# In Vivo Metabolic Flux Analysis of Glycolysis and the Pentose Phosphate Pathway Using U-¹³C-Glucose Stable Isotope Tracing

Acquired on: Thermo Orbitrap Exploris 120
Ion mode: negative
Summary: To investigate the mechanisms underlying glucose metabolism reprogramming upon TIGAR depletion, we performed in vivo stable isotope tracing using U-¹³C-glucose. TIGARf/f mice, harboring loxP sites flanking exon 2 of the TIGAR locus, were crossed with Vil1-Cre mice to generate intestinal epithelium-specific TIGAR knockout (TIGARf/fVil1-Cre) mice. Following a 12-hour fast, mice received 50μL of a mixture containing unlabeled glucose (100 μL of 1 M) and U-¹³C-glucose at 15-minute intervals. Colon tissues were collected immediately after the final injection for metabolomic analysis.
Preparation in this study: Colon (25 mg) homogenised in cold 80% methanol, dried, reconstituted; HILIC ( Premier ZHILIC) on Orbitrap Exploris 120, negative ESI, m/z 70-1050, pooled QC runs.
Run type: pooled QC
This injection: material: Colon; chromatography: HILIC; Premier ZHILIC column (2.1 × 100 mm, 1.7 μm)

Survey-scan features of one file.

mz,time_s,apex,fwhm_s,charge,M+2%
551.255,34,5.3e5,2,-,-
496.304,34,5.3e5,2,-,-
668.324,34,5.2e5,1,-,-
356.103,34,4.9e5,1,-,-
177.092,34,4.8e5,1,-,-
270.117,34,4.7e5,1,-,-
804.503,34,4.1e5,1,-,-
435.252,34,3.4e5,3,-,-
535.315,34,3.3e5,2,-,-
999.640,34,3.1e5,2,-,-
586.336,34,2.8e5,2,-,-
408.252,34,2.7e5,2,-,-
474.263,34,2.6e5,2,-,-
624.204,34,2.5e5,1,-,-
438.299,34,1.9e6,2,1,-
329.190,34,8.4e5,1,-,-
576.203,34,3.9e5,2,-,-
576.331,34,3.5e5,3,-,-
977.647,34,2.9e5,2,-,-
259.191,34,2.6e5,2,-,-
134.895,35,1.4e6,4,-,-
498.290,35,7.4e5,3,1,-
489.322,35,5.7e5,2,-,-
512.269,35,1.1e6,3,1,-
405.265,35,5.8e5,3,1,-
553.206,35,5.6e5,2,-,-
473.282,35,2.8e5,8,-,-
234.976,35,2.3e6,18,-,-
383.244,35,9.8e5,4,-,-
204.124,35,5.9e5,3,-,-
465.286,35,3.7e5,2,-,-
636.349,35,3.1e5,17,-,-
80.965,35,2.8e5,4,-,-
663.318,36,2.5e5,5,-,-
112.986,36,2.0e6,3,-,-
554.374,36,3.9e5,1,-,-
451.306,37,2.8e5,3,-,-
141.017,37,3.1e5,14,-,-
121.041,37,2.6e5,3,-,-
554.375,38,3.2e5,9,-,-
730.308,38,3.9e5,17,-,-
613.263,38,3.1e5,22,-,-
125.036,39,3.3e5,5,-,-
117.929,39,9.5e5,5,-,-
530.302,40,5.3e5,20,1,-
731.307,40,3.8e5,18,-,-
612.261,40,7.8e5,17,-,-
168.989,41,1.2e6,21,-,-
241.083,42,2.5e6,6,1,-
158.939,42,1.4e6,1,-,-
277.060,42,3.3e5,6,-,-
188.039,43,1.7e6,1,-,-
247.028,43,2.7e5,4,-,-
171.103,44,4.9e5,8,-,-
114.934,44,4.9e5,11,-,-
174.023,45,4.6e5,5,-,-
173.987,45,2.6e5,2,-,-
137.024,46,3.3e5,4,-,-
204.124,46,2.9e5,6,-,-
129.056,47,1.2e6,1,-,-
194.906,47,3.7e5,4,-,-
200.014,47,3.2e5,3,-,-
134.895,48,1.8e6,15,-,-
136.892,48,5.6e5,17,-,-
129.056,48,1.6e6,2,1,-
160.936,48,3.9e5,14,-,-
154.947,48,2.8e5,2,-,-
271.940,48,2.8e5,10,-,-
111.020,49,2.0e6,1,-,-
112.023,49,1.4e6,1,-,-
210.945,50,5.8e5,1,-,-
118.927,50,3.8e5,18,-,-
182.046,50,2.7e5,4,-,-
158.939,50,1.4e6,11,-,-
114.934,50,7.5e5,4,-,-
634.384,50,6.6e5,3,1,-
227.959,50,4.7e5,4,1,-
221.006,50,3.7e5,4,-,-
245.029,50,3.2e5,2,-,-
99.926,50,3.0e5,18,-,-
325.184,50,2.7e5,29,1,-
606.353,50,2.5e6,3,1,7
117.929,50,1.5e6,16,1,-
265.148,50,1.5e6,4,1,4
129.056,50,1.4e6,4,-,-
339.986,50,5.8e5,2,-,-
293.180,50,4.1e5,4,1,-
226.961,50,3.9e5,4,-,-
339.200,50,3.9e5,3,-,-
287.980,50,3.6e5,4,1,-
278.967,50,3.5e5,3,1,36
112.017,50,3.5e5,3,-,-
632.368,50,3.4e5,2,1,-
338.988,51,3.6e5,2,-,-
188.002,51,3.0e5,2,-,-
210.945,51,5.5e5,2,-,-
286.982,51,3.4e5,4,1,10
232.859,52,2.3e6,1,-,-
233.897,52,1.2e6,2,-,-
209.853,52,8.5e5,1,-,-
158.901,52,5.2e5,2,-,-
73.029,52,4.9e5,15,-,-
234.855,52,3.1e5,1,-,-
217.018,53,6.7e5,4,-,-
233.013,53,8.4e5,2,1,-
194.906,55,9.9e5,4,-,-
141.017,55,3.0e5,6,-,-
234.976,55,2.1e6,10,-,-
227.067,55,1.7e6,1,-,-
149.061,55,3.4e5,2,-,-
311.223,55,2.6e5,15,-,-
326.993,55,2.8e5,4,-,-
158.939,56,1.3e6,3,-,-
189.034,56,3.6e5,1,-,-
159.939,56,2.7e5,28,-,-
227.067,56,1.9e6,3,1,-
194.906,56,1.1e6,1,-,-
263.044,56,3.0e5,4,1,-
168.989,56,1.0e6,3,-,-
184.062,56,2.6e5,4,1,-
117.929,57,1.3e6,1,-,-
189.034,57,5.6e5,1,1,6
158.939,57,1.3e6,7,-,-
233.013,58,1.3e6,3,1,5
117.929,58,1.2e6,6,-,-
149.061,58,1.0e6,5,1,-
223.036,58,4.8e5,4,1,-
118.927,58,3.5e5,9,-,-
238.913,59,2.5e5,13,-,-
194.906,60,1.5e6,5,-,-
161.914,60,3.3e5,12,-,-
141.017,61,3.6e5,11,-,-
641.238,61,3.0e5,29,-,-
216.854,62,1.1e6,12,-,-
217.854,62,3.1e5,8,-,-
194.906,62,1.5e6,2,-,-
257.078,63,8.5e5,5,-,-
80.965,63,3.3e5,4,-,-
119.976,63,5.5e5,5,-,-
640.240,63,4.5e5,31,-,-
153.982,63,4.1e5,4,-,-
211.919,64,3.0e5,15,-,-
168.989,65,1.0e6,4,-,-
234.976,65,2.3e6,10,-,-
154.947,65,4.3e5,15,-,-
129.019,65,3.1e5,1,-,-
159.030,65,4.3e5,3,1,-
172.958,65,3.7e5,13,-,-
83.014,65,3.3e5,3,-,-
293.175,66,2.6e5,4,-,-
129.019,66,9.9e5,1,-,-
87.009,66,4.3e5,1,-,-
243.171,66,2.6e5,4,-,-
208.119,66,2.6e5,3,-,-
168.989,66,1.1e6,2,-,-
204.124,66,4.7e5,5,1,-
87.009,67,8.1e5,1,-,-
168.989,67,1.1e6,1,-,-
512.250,68,1.2e6,2,1,7
158.939,68,4.3e5,1,-,-
73.030,68,3.8e5,2,-,-
446.112,68,2.6e5,2,-,-
300.005,68,8.2e5,4,1,-
389.122,68,6.5e5,2,1,-
145.087,68,3.0e5,6,-,-
299.007,69,5.1e5,4,1,42
205.048,69,2.9e5,4,-,-
268.044,69,2.8e5,3,1,-
175.018,69,2.0e6,1,1,6
282.992,70,1.3e6,2,1,4
115.040,70,5.3e5,5,-,-
522.284,70,4.4e5,34,-,-
183.062,70,2.9e5,1,-,-
175.018,71,2.4e6,3,-,-
233.972,71,7.4e5,4,-,-
227.997,71,5.2e5,3,1,-
136.892,71,4.3e5,2,-,-
158.939,71,1.2e6,4,-,-
136.892,72,4.6e5,12,-,-
101.061,72,4.0e5,7,-,-
119.976,72,4.1e5,6,-,-
117.929,72,1.4e6,3,-,-
168.989,72,1.0e6,3,1,-
541.172,73,2.9e5,4,-,-
134.895,73,1.3e6,5,-,-
533.186,73,5.0e5,3,-,-
118.927,73,4.1e5,6,-,-
358.984,73,3.7e5,5,-,-
589.106,73,3.4e5,4,-,-
383.028,73,1.8e6,5,1,3
514.284,73,1.3e6,9,1,4
619.289,73,1.1e6,30,1,-
382.030,73,1.0e6,5,-,-
369.228,73,8.5e5,13,-,-
590.103,73,3.0e5,3,1,-
621.306,73,2.8e5,15,1,-
333.113,73,2.7e5,8,-,-
194.906,73,1.5e6,6,-,-
674.377,73,6.7e5,4,1,10
135.012,73,5.0e5,3,-,-
135.044,73,3.4e5,4,-,-
384.025,74,3.8e5,5,-,-
327.114,74,3.7e5,4,-,-
158.939,74,1.2e6,1,-,-
82.954,74,1.5e6,2,-,-
84.951,74,4.8e5,2,-,-
168.989,75,9.9e5,5,-,-
234.976,75,2.1e6,3,-,-
158.939,75,1.2e6,2,-,-
118.927,76,3.2e5,2,-,-
158.939,76,1.1e6,2,-,-
160.936,77,3.1e5,17,-,-
194.906,77,1.6e6,2,-,-
467.301,78,6.9e5,12,1,7
234.976,78,2.4e6,8,-,-
195.906,78,2.6e5,12,-,-
216.854,78,1.0e6,12,-,-
229.930,78,5.6e5,8,-,-
408.284,79,1.2e6,10,-,-
129.019,79,6.7e5,1,-,-
271.940,79,4.9e5,8,-,-
141.017,79,3.7e5,17,-,-
147.030,79,2.5e6,2,1,-
99.009,79,2.7e5,3,-,-
226.830,80,3.5e5,2,-,-
157.123,80,2.6e5,28,-,-
255.099,80,3.7e5,3,1,-
126.905,81,2.4e6,2,-,-
134.895,81,1.3e6,4,-,-
110.025,81,7.1e5,1,-,-
152.035,81,3.8e5,1,-,-
114.934,81,8.4e5,12,-,-
117.929,82,2.1e6,2,-,-
150.023,82,1.0e6,1,-,-
94.995,82,4.7e5,1,-,-
114.949,82,2.6e5,19,-,-
168.989,82,1.1e6,14,-,-
119.976,82,2.7e5,10,-,-
359.003,82,1.3e6,3,1,59
140.035,82,9.7e5,4,-,-
299.980,82,5.1e5,3,1,-
202.108,82,3.6e5,4,-,-
360.001,83,2.0e6,3,1,-
153.031,83,2.0e6,2,1,-
651.350,83,1.5e6,3,1,8
509.114,83,1.3e6,2,1,6
543.051,83,1.3e6,2,-,-
544.049,83,9.6e5,2,1,11
325.065,83,8.8e5,3,1,-
788.119,83,6.8e5,2,1,15
566.031,83,6.8e5,2,1,-
82.030,83,6.0e5,4,-,-
182.046,83,4.6e5,4,-,-
298.982,83,4.3e5,3,-,-
582.005,83,3.5e5,2,1,-
335.957,83,3.4e5,3,-,-
339.064,83,2.7e5,2,-,-
565.033,83,2.6e5,2,-,-
152.035,83,2.2e6,4,-,-
525.088,83,9.2e5,2,1,10
787.121,83,5.1e5,2,-,-
132.030,83,4.4e5,3,-,-
114.934,83,1.4e6,2,-,-
85.004,83,7.2e5,3,-,-
98.949,83,2.7e5,6,-,-
79.957,83,2.7e5,1,-,-
159.939,83,2.6e5,25,-,-
153.031,83,2.0e6,2,-,-
244.060,83,8.6e5,3,-,-
181.995,83,7.6e5,2,-,-
112.986,83,6.3e5,5,-,-
228.052,83,3.1e5,3,-,-
177.034,84,2.0e6,3,1,5
202.079,84,1.3e6,6,1,-
80.965,84,7.5e5,4,-,-
203.087,84,7.1e5,6,-,-
597.305,84,5.7e5,8,-,-
595.289,84,4.6e5,20,-,-
572.218,84,4.5e5,10,-,-
680.088,84,4.3e5,2,1,-
509.218,84,3.5e5,5,-,-
436.018,84,1.8e6,2,-,-
401.083,84,1.1e6,2,1,-
417.057,84,6.7e5,2,1,-
245.069,84,3.0e5,4,-,-
435.020,84,1.8e6,2,-,-
158.939,84,1.6e6,11,-,-
114.934,84,1.4e6,2,-,-
324.977,84,6.3e5,3,-,-
437.015,84,5.8e5,2,1,16
99.926,84,5.1e5,6,-,-
118.933,84,2.9e5,4,-,-
572.057,85,1.1e6,2,1,-
340.993,85,4.4e5,3,-,-
594.039,85,3.1e5,2,1,-
764.015,85,2.7e5,2,-,-
92.025,85,1.4e6,1,-,-
136.028,85,8.7e5,1,-,-
571.059,85,4.4e5,2,-,-
765.013,85,3.1e5,2,1,-
495.118,85,3.0e5,4,-,-
227.926,85,3.3e5,3,-,-
717.256,85,2.8e5,4,-,-
201.071,85,2.6e5,6,-,-
369.038,86,3.6e5,3,1,-
235.957,86,1.4e6,3,1,-
232.962,86,6.9e5,3,-,-
463.028,86,3.9e5,3,-,-
326.990,86,2.2e6,3,1,46
136.028,86,9.7e5,2,1,-
656.982,86,3.4e5,3,1,-
792.023,86,3.4e5,2,-,-
599.320,86,1.2e6,8,1,-
309.026,86,9.2e5,3,1,10
464.025,86,4.9e5,3,-,-
325.184,86,4.3e5,6,1,-
793.022,86,2.8e5,2,1,-
655.984,86,2.7e5,2,-,-
309.174,86,2.6e5,8,-,-
181.051,87,1.4e6,3,1,-
571.289,87,1.4e6,7,1,9
121.030,87,8.5e5,1,1,-
486.008,87,5.7e5,2,-,-
73.029,87,3.5e5,2,-,-
115.004,87,3.1e5,2,-,-
485.010,87,2.8e5,3,-,-
265.148,87,2.1e6,9,1,6
118.927,87,8.4e5,6,-,-
183.066,87,6.1e5,6,1,-
192.067,87,5.6e5,3,1,-
112.040,87,5.4e5,1,-,-
229.156,87,4.1e5,4,1,-
137.036,87,3.4e5,5,-,-
251.970,87,2.0e6,4,1,-
114.934,87,1.4e6,3,-,-
250.972,87,1.4e6,4,1,45
121.030,87,9.4e5,2,1,-
405.268,87,4.0e5,5,-,-
311.169,87,3.6e5,6,1,-
293.180,88,5.5e5,9,1,-
339.200,88,5.5e5,5,1,-
154.947,88,5.3e5,2,-,-
112.052,88,1.2e6,3,1,7
89.024,88,3.3e5,4,-,-
158.939,88,1.3e6,4,1,-
238.049,88,6.8e5,3,1,-
128.035,88,3.8e5,3,-,-
154.948,88,6.3e5,1,-,-
251.079,88,5.3e5,3,1,-
172.958,88,4.4e5,2,-,-
234.976,89,2.0e6,1,-,-
112.041,89,1.5e6,3,1,-
288.899,89,2.5e5,6,-,-
204.034,90,3.0e5,4,-,-
211.919,90,3.3e5,6,-,-
271.941,91,5.2e5,7,-,-
194.906,91,1.5e6,6,-,-
229.930,92,5.4e5,7,-,-
141.017,92,4.2e5,6,1,-
160.936,92,2.9e5,4,-,-
191.984,92,3.9e5,5,-,-
245.078,92,6.3e5,3,1,-
217.003,92,1.0e6,8,-,-
168.989,93,7.9e5,1,-,-
131.071,93,1.0e6,3,1,-
191.984,93,3.8e5,4,-,-
117.056,94,3.3e5,2,-,-
171.885,94,9.3e5,1,-,-
146.966,94,6.5e5,1,-,-
161.914,95,7.1e5,3,-,-
225.927,95,1.6e6,1,-,-
173.882,95,3.3e5,3,-,-
106.918,95,1.7e6,2,-,-
235.844,95,4.7e5,3,-,-
197.906,95,1.4e6,1,1,57
209.949,95,1.1e6,2,1,14
249.892,95,9.6e5,2,-,-
240.925,95,5.8e5,3,-,-
168.989,96,9.1e5,3,-,-
241.923,96,5.3e5,3,-,-
117.056,96,4.5e5,2,1,-
202.079,96,1.0e6,2,1,-
146.966,96,5.5e5,2,-,-
247.898,96,5.1e5,2,-,-
242.920,96,2.9e5,3,-,-
106.918,96,1.6e6,2,-,-
217.878,96,6.6e5,3,-,-
203.087,96,5.1e5,2,-,-
216.880,96,3.6e5,4,-,-
219.875,96,2.7e5,3,-,-
168.989,97,8.1e5,14,-,-
335.976,97,3.0e5,2,-,-
334.978,97,4.4e5,2,1,40
129.019,97,3.0e5,2,-,-
146.966,97,6.5e5,2,-,-
236.005,97,5.3e5,4,1,-
254.015,98,1.1e6,6,1,3
99.009,98,8.7e5,1,-,-
330.027,99,2.8e5,4,1,-
141.017,99,4.2e5,5,-,-
